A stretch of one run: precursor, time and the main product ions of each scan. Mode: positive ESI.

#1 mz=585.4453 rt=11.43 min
main peaks [over 25%]: m/z 403.429,421.438,439.450,585.451
other peaks [up to 25%]: m/z 95.085,109.099,123.116,131.084,133.101,137.134,145.105,153.164,159.113,163.144,171.122,173.132,307.225,437.431,438.440,455.451,457.458,567.441

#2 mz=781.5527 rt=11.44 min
main peaks [over 25%]: m/z 391.281,413.265,414.270
other peaks [up to 25%]: m/z 146.114,171.005,184.072,279.158,280.162,301.138,302.143,392.285,393.135,393.293,394.132,394.306,415.272,457.366,474.381,777.567,778.567,779.509,779.563

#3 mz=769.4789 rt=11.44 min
main peaks [over 25%]: m/z 769.484
other peaks [up to 25%]: m/z 184.073,185.039,236.148,243.079,260.148,393.131,456.373,474.380,475.383,491.258,492.265,500.391,512.347,519.294,520.296,586.452,748.573,749.581,765.570,766.583,767.583

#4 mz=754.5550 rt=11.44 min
main peaks [over 25%]: m/z 236.147,391.281,494.349,496.361,754.562
other peaks [up to 25%]: m/z 121.101,144.103,237.147,392.282,474.376,476.335,478.348,479.357,495.350,497.363,498.377,732.568,735.588,750.586,751.441,751.587,752.596

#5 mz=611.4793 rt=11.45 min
main peaks [over 25%]: m/z 609.469,611.484
other peaks [up to 25%]: m/z 143.080,145.101,171.115,197.128,201.173,266.135,311.255,311.292,369.322,378.256,477.432,479.443,536.420,579.388,590.585,597.483,601.225,604.383,608.441,609.408

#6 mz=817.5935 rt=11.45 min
main peaks [over 25%]: m/z 817.600
other peaks [up to 25%]: m/z 104.058,153.047,164.120,207.063,236.143,275.091,323.088,391.277,392.288,413.259,508.406,512.329,535.270,546.156,547.158,571.489,618.360,776.570,780.565,813.541,814.566

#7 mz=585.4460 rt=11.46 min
main peaks [over 25%]: m/z 585.451
other peaks [up to 25%]: m/z 109.100,119.084,121.101,133.101,137.131,147.118,157.101,159.113,199.142,227.177,231.172,305.208,307.225,309.245,335.258,403.423,421.441,437.439,439.448,567.436,568.447

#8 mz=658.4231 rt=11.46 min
main peaks [over 25%]: m/z 658.429
other peaks [up to 25%]: m/z 177.016,228.138,246.149,259.065,271.060,274.143,292.154,293.159,310.161,327.122,374.158,426.262,451.249,486.283,538.388,546.299,598.408,599.417,600.401,655.439,656.437

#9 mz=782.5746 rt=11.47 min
main peaks [over 25%]: m/z 184.073,391.280,392.286,413.267
other peaks [up to 25%]: m/z 100.112,146.118,185.077,236.151,265.216,283.223,301.141,393.133,393.292,414.273,415.271,481.364,496.369,498.376,504.363,557.451,778.589,780.580

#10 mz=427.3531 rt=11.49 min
main peaks [over 25%]: m/z 427.357
other peaks [up to 25%]: m/z 95.084,97.065,97.101,105.070,107.086,109.100,129.070,135.112,139.148,149.131,175.110,213.159,253.194,271.204,303.227,331.262,391.346,407.360,409.344,411.331,425.351

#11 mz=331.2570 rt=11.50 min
main peaks [over 25%]: m/z 331.261
other peaks [up to 25%]: m/z 285.210,329.281,329.349

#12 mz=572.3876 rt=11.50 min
main peaks [over 25%]: m/z 572.393
other peaks [up to 25%]: m/z 174.127,175.111,202.123,203.125,220.133,221.119,230.117,236.149,248.129,249.132,266.139,288.120,317.170,348.143,400.246,401.247,460.265,461.270,512.370,513.375,569.431

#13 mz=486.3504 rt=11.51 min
main peaks [over 25%]: m/z 486.356
other peaks [up to 25%]: m/z 121.098,123.116,135.114,149.128,151.147,163.149,199.165,209.191,251.241,262.105,279.272,293.285,321.316,374.228,375.240,377.378,395.390,451.412,469.425,470.428,471.434

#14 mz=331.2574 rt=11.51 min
main peaks [over 25%]: m/z 331.261
other peaks [up to 25%]: m/z 240.269,329.144

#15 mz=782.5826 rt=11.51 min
main peaks [over 25%]: m/z 782.591
other peaks [up to 25%]: m/z 144.100,184.072,185.079,207.174,218.140,236.145,391.276,393.136,394.133,474.376,475.381,486.365,521.364,636.471,676.502,678.541,761.606,763.589,778.596,779.588,780.576

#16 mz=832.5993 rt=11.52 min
main peaks [over 25%]: m/z 832.608
other peaks [up to 25%]: m/z 98.985,184.067,200.132,236.154,267.219,312.260,362.193,444.245,474.383,502.353,505.223,520.369,548.388,589.371,729.525,800.596,802.572,829.599,830.501,830.590,830.694

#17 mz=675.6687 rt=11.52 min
main peaks [over 25%]: m/z 338.341
other peaks [up to 25%]: m/z 97.100,114.090,121.100,135.117,236.151,264.265,303.302,321.315,339.344,340.349,446.348,468.325,542.227,642.287,654.591,655.607,672.471,672.617,673.298,673.462,673.598

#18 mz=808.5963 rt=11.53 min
main peaks [over 25%]: m/z 808.606
other peaks [up to 25%]: m/z 144.099,184.073,200.126,236.149,346.217,456.377,474.382,475.380,502.360,504.367,521.369,522.373,538.335,540.353,776.565,777.568,778.581,779.582,804.576,805.585,806.587

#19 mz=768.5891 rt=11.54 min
main peaks [over 25%]: m/z 184.071,236.148,427.357,474.381,475.382,734.587,750.585,751.585,765.637,766.575,768.592
other peaks [up to 25%]: m/z 428.357,456.368,494.338,496.366,500.386,528.389,680.504,732.574,735.593,749.576,764.635

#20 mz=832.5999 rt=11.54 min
main peaks [over 25%]: m/z 832.607
other peaks [up to 25%]: m/z 95.082,130.091,161.100,184.073,193.150,246.157,326.179,342.224,357.110,405.332,475.396,480.399,502.347,504.360,520.370,521.022,530.364,539.283,770.501,804.573,830.589

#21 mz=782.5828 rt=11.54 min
main peaks [over 25%]: m/z 782.590
other peaks [up to 25%]: m/z 144.101,146.120,184.074,236.152,456.365,468.314,474.376,475.387,480.380,504.360,677.522,678.521,679.535,748.563,754.557,760.612,761.622,779.527,779.583,779.666,780.573

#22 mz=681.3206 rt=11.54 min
main peaks [over 25%]: m/z 594.319,681.329
other peaks [up to 25%]: m/z 236.151,339.346,340.348,448.260,479.238,493.261,521.291,565.275,566.283,575.265,579.293,580.304,593.307,595.317,621.310,635.288,677.493,678.497,679.466,679.535

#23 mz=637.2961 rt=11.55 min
main peaks [over 25%]: m/z 578.288,637.303
other peaks [up to 25%]: m/z 236.146,379.323,435.215,463.210,474.380,477.232,478.230,549.264,549.294,550.253,551.266,561.283,564.272,579.289,580.301,593.330,617.486,633.467,634.466,635.458

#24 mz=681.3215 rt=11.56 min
main peaks [over 25%]: m/z 594.318,681.328
other peaks [up to 25%]: m/z 236.146,339.347,474.373,493.262,494.261,521.288,565.278,566.283,575.262,576.273,579.293,580.300,593.315,595.321,596.332,624.203,635.281,677.488,679.475,679.535

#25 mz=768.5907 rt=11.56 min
main peaks [over 25%]: m/z 236.148,474.379,475.385,734.592,750.583,752.593,766.575,768.596
other peaks [up to 25%]: m/z 144.099,184.074,237.152,330.226,427.354,456.368,512.356,680.508,735.596,736.581,748.569,751.588,765.546,765.642

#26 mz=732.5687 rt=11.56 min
main peaks [over 25%]: m/z 474.377,684.540,685.542,698.555,732.576
other peaks [up to 25%]: m/z 144.104,184.072,236.148,338.341,400.264,446.304,456.375,460.327,475.382,686.544,699.558,700.567,701.575,702.574,728.566,729.568,730.565

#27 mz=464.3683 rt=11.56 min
main peaks [over 25%]: m/z 148.114,222.112
other peaks [up to 25%]: m/z 55.902,121.102,125.060,130.931,142.083,146.091,149.097,166.122,167.103,176.107,194.117,195.121,223.109,223.147,224.120,240.122,241.118,343.240,352.248,445.365

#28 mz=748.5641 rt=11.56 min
main peaks [over 25%]: m/z 236.150,474.377,475.379,734.591,748.569
other peaks [up to 25%]: m/z 218.136,238.152,309.237,411.384,456.368,472.360,476.387,496.363,510.341,512.358,732.574,733.582,735.589,745.466,745.483,745.575,746.548

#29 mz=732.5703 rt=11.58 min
main peaks [over 25%]: m/z 474.380,684.540,685.543,698.557,732.577
other peaks [up to 25%]: m/z 184.074,236.150,237.152,446.308,446.344,456.369,457.371,460.330,475.382,686.546,699.558,700.565,701.574,702.575,728.561,729.569,730.571

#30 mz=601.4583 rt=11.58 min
main peaks [over 25%]: m/z 601.464
other peaks [up to 25%]: m/z 133.098,135.114,139.076,145.110,146.117,265.246,322.164,421.266,551.379,563.414,582.414,583.554,584.487,598.291,598.451,599.413,599.507

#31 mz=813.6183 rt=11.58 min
main peaks [over 25%]: m/z 474.378,778.580,809.610,810.612,811.614,813.626
other peaks [up to 25%]: m/z 144.102,236.149,419.345,456.368,475.382,522.345,523.375,535.272,540.353,541.355,572.377,573.378,776.566,779.585,780.586,781.594

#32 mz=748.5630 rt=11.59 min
main peaks [over 25%]: m/z 236.148,456.369,474.379,496.369,732.577,734.592,748.571
other peaks [up to 25%]: m/z 144.101,184.073,394.288,470.345,475.378,494.344,500.388,510.344,733.573,735.600,744.577,745.495,745.504,745.577,746.590

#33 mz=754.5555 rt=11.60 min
main peaks [over 25%]: m/z 236.150,474.379,494.348,496.360,734.593,735.600,752.603,754.564
other peaks [up to 25%]: m/z 144.102,184.073,237.151,472.364,475.382,478.351,495.346,497.368,498.365,710.558,711.557,736.596,750.582,751.591

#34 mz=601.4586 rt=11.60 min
main peaks [over 25%]: m/z 599.415,601.464
other peaks [up to 25%]: m/z 119.085,136.104,137.091,146.115,149.131,177.057,197.050,237.226,239.189,276.155,327.177,336.175,344.166,364.177,582.451,583.488,584.502,598.441,598.517,599.362

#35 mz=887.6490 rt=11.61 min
main peaks [over 25%]: m/z 887.656
other peaks [up to 25%]: m/z 183.075,219.142,266.224,269.221,294.067,299.140,305.209,323.219,324.222,359.038,587.432,588.434,589.426,605.439,606.441,610.257,775.528,870.562,883.620,884.618,885.637

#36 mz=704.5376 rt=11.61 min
main peaks [over 25%]: m/z 236.149,468.327,472.364,704.544
other peaks [up to 25%]: m/z 118.935,184.074,211.216,237.154,251.172,274.879,335.220,444.330,445.336,446.335,450.324,454.362,473.370,701.359,701.405,701.483,701.525,702.534

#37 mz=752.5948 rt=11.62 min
main peaks [over 25%]: m/z 236.149,474.377,494.349,496.363,734.591,735.597,750.588,752.600
other peaks [up to 25%]: m/z 144.103,184.072,456.368,457.375,460.398,475.382,478.355,497.366,710.555,732.573,736.594,737.593,748.576,749.571

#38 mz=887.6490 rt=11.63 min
main peaks [over 25%]: m/z 887.660
other peaks [up to 25%]: m/z 220.163,305.210,306.211,317.213,323.221,493.326,531.243,531.296,575.249,587.425,588.432,595.364,605.178,605.438,606.437,609.265,699.549,831.526,884.583,884.635,885.651

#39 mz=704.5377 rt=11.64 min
main peaks [over 25%]: m/z 468.334,704.544
other peaks [up to 25%]: m/z 144.099,157.104,184.073,189.182,236.150,319.218,383.339,428.338,444.333,450.327,452.346,454.348,470.341,472.367,474.368,494.355,643.435,701.496,701.569,702.513

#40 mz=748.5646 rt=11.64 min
main peaks [over 25%]: m/z 236.148,474.377,496.363,734.593,735.597,745.489,748.571
other peaks [up to 25%]: m/z 277.164,456.366,460.404,475.387,478.349,479.347,494.343,510.347,665.495,732.578,733.576,744.594,745.579,746.504,746.585

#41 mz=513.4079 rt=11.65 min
main peaks [over 25%]: m/z 511.360,513.413
other peaks [up to 25%]: m/z 109.108,141.086,172.043,177.099,189.129,217.051,510.863,511.310

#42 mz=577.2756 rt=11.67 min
main peaks [over 25%]: m/z 503.243,549.286,577.280
other peaks [up to 25%]: m/z 406.213,408.218,420.233,421.240,422.238,448.187,473.187,476.219,477.228,488.226,490.233,504.248,505.243,521.256,522.256,550.289,551.290,557.605,575.430

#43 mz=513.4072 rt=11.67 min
main peaks [over 25%]: m/z 513.413
other peaks [up to 25%]: m/z 163.158,171.116,201.099,297.237,364.815,431.381,477.443,479.436,493.428,509.743,511.206,511.252,511.360,511.436

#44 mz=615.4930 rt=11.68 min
main peaks [over 25%]: m/z 615.495
other peaks [up to 25%]: m/z 109.099,133.101,165.095,165.128,177.055,261.224,263.238,285.221,287.242,335.260,337.269,338.282,545.420,577.285,597.484,612.338,612.455,612.522,613.331,613.388,613.603

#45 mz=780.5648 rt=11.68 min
main peaks [over 25%]: m/z 184.072,236.149,474.376,496.364,522.383,760.606,776.573,777.569,780.574
other peaks [up to 25%]: m/z 162.113,456.367,498.390,520.359,523.385,528.391,598.459,637.498,638.497,736.568,761.601,778.585,778.598

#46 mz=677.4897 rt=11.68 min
main peaks [over 25%]: m/z 677.494
other peaks [up to 25%]: m/z 235.101,251.090,252.270,270.280,279.083,281.095,297.095,323.093,468.331,474.375,494.488,505.270,512.506,513.490,561.330,617.405,618.411,662.401,673.602,674.503,675.456

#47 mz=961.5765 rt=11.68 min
main peaks [over 25%]: m/z 961.588
other peaks [up to 25%]: m/z 60.965,186.131,263.230,273.220,274.221,337.274,405.163,521.294,616.506,626.328,681.346,682.342,683.379,684.361,728.518,799.540,957.644,957.730,958.618,959.545,959.604

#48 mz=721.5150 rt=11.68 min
main peaks [over 25%]: m/z 721.520
other peaks [up to 25%]: m/z 146.118,148.113,228.132,235.161,236.146,252.269,281.270,313.275,474.378,474.796,538.506,550.268,556.528,557.540,663.491,664.487,718.438,718.556,718.620,719.460,719.641

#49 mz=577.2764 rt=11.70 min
main peaks [over 25%]: m/z 503.244,549.285,577.281
other peaks [up to 25%]: m/z 405.210,406.213,407.214,420.231,421.239,422.241,461.195,476.218,477.224,488.220,489.229,493.266,504.246,505.250,521.258,522.249,550.292,551.292,575.428

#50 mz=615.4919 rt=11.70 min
main peaks [over 25%]: m/z 597.489,615.499
other peaks [up to 25%]: m/z 105.069,119.083,147.121,149.131,173.134,175.147,177.055,261.221,335.256,337.274,350.288,545.421,596.477,598.477,612.290,612.332,612.470,612.533,613.437,613.584

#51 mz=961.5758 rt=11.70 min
main peaks [over 25%]: m/z 961.586
other peaks [up to 25%]: m/z 121.068,171.131,279.143,309.279,336.261,365.095,447.361,489.320,519.305,531.425,630.276,681.345,682.343,683.358,684.371,758.032,799.552,800.562,958.674,959.573,959.640

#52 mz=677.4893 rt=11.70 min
main peaks [over 25%]: m/z 677.495
other peaks [up to 25%]: m/z 186.086,217.080,221.080,236.154,252.270,264.265,279.087,297.099,446.340,474.382,494.491,495.501,512.505,513.496,563.336,617.399,618.410,619.410,674.463,675.464,675.552

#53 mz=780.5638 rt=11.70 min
main peaks [over 25%]: m/z 236.150,474.378,496.360,780.571
other peaks [up to 25%]: m/z 184.074,200.124,460.398,479.346,500.391,501.409,520.369,522.380,528.392,529.387,557.433,582.443,597.468,760.607,761.609,776.587,777.573,778.617

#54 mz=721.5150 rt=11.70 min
main peaks [over 25%]: m/z 721.522
other peaks [up to 25%]: m/z 146.118,184.070,200.099,236.154,270.279,275.239,379.223,427.772,446.359,539.517,549.287,551.376,556.529,557.527,577.274,708.577,717.552,717.625,718.601,719.475,719.602

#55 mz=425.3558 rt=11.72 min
main peaks [over 25%]: m/z 425.359
other peaks [up to 25%]: m/z 95.083,109.101,159.117,161.136,173.132,175.111,191.176,391.365,405.316,406.256,407.365,411.362,423.211,423.336

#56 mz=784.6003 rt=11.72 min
main peaks [over 25%]: m/z 782.591,784.610
other peaks [up to 25%]: m/z 146.114,184.073,200.136,346.188,388.222,460.399,474.382,480.366,498.380,520.367,522.377,523.384,528.394,529.393,557.418,597.473,637.487,645.456,780.576,781.576

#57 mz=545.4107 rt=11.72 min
main peaks [over 25%]: m/z 545.417
other peaks [up to 25%]: m/z 163.042,209.226,320.179,333.163,334.174,380.257,391.409,418.359,419.277,487.337,516.386,517.182,524.422,527.432,527.493,543.385,543.439,543.487

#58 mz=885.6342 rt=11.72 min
main peaks [over 25%]: m/z 587.423,885.642
other peaks [up to 25%]: m/z 236.149,303.190,305.208,321.203,322.288,425.359,426.371,429.373,473.240,518.228,588.422,603.422,604.434,610.264,699.579,819.624,827.551,882.617,883.438,883.628

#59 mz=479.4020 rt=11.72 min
main peaks [over 25%]: m/z 479.406
other peaks [up to 25%]: m/z 173.133,199.032,437.342,464.422,476.370,477.352,477.393

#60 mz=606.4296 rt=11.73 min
main peaks [over 25%]: m/z 322.164,606.436
other peaks [up to 25%]: m/z 177.053,217.128,234.149,250.249,276.161,277.161,323.166,364.239,434.285,435.290,478.231,546.413,549.287,563.272,577.288,581.309,603.423,603.467,604.342,604.410

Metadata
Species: Cyanobacteria
Acquired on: maXis
Preparation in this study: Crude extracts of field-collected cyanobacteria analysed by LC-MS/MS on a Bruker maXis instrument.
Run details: material: field-collected marine cyanobacteria crude extract; method: maXis LC-MS/MS
Study: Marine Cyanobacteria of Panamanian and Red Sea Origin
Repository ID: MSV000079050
